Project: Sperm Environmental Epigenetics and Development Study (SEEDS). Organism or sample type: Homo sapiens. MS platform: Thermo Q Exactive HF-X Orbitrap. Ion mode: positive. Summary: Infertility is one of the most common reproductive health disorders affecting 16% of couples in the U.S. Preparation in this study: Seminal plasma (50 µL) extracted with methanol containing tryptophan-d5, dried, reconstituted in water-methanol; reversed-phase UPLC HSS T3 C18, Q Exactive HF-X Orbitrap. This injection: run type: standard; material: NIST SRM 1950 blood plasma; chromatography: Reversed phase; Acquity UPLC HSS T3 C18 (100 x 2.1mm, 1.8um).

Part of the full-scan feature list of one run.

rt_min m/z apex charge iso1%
9.48 133.1054 1.9e5 - -
9.48 160.9646 1.9e5 - -
9.48 184.9734 1.7e5 - -
9.48 137.9931 1.6e5 - -
9.50 164.9904 3.3e5 - -
9.50 169.0860 2.6e5 - -
9.50 115.0388 2.1e5 - -
9.50 142.0864 2.1e5 - -
9.53 255.2107 5.3e5 - -
9.55 133.0027 2.3e5 - -
9.55 196.0080 1.9e5 - -
9.58 84.9598 9.0e6 - -
9.58 293.1359 3.0e5 - -
9.58 173.0246 2.1e5 - -
9.58 224.0671 2.1e5 - -
9.58 195.9980 2.1e5 - -
9.58 206.9912 2.0e5 - -
9.60 163.9876 7.9e6 - -
9.60 165.0887 1.7e6 - -
9.60 106.9639 4.2e5 - -
9.60 173.0335 2.1e5 - -
9.60 126.9722 2.0e5 - -
9.60 174.9915 2.0e5 - -
9.60 255.9697 1.9e5 - -
9.60 119.0217 1.7e5 - -
9.63 143.0340 5.0e5 - -
9.63 269.1359 2.6e5 - -
9.63 137.9906 2.3e5 - -
9.63 200.0145 2.3e5 - -
9.63 129.0547 2.2e5 - -
9.63 106.0864 2.2e5 - -
9.63 175.0332 2.2e5 - -
9.66 191.1044 2.9e6 - -
9.66 183.1381 7.4e5 - -
9.66 306.1675 3.1e5 - -
9.66 149.0177 2.7e5 - -
9.66 149.9611 2.0e5 - -
9.66 137.0575 2.0e5 - -
9.68 182.0237 9.6e6 - -
9.71 233.0785 8.7e6 - -
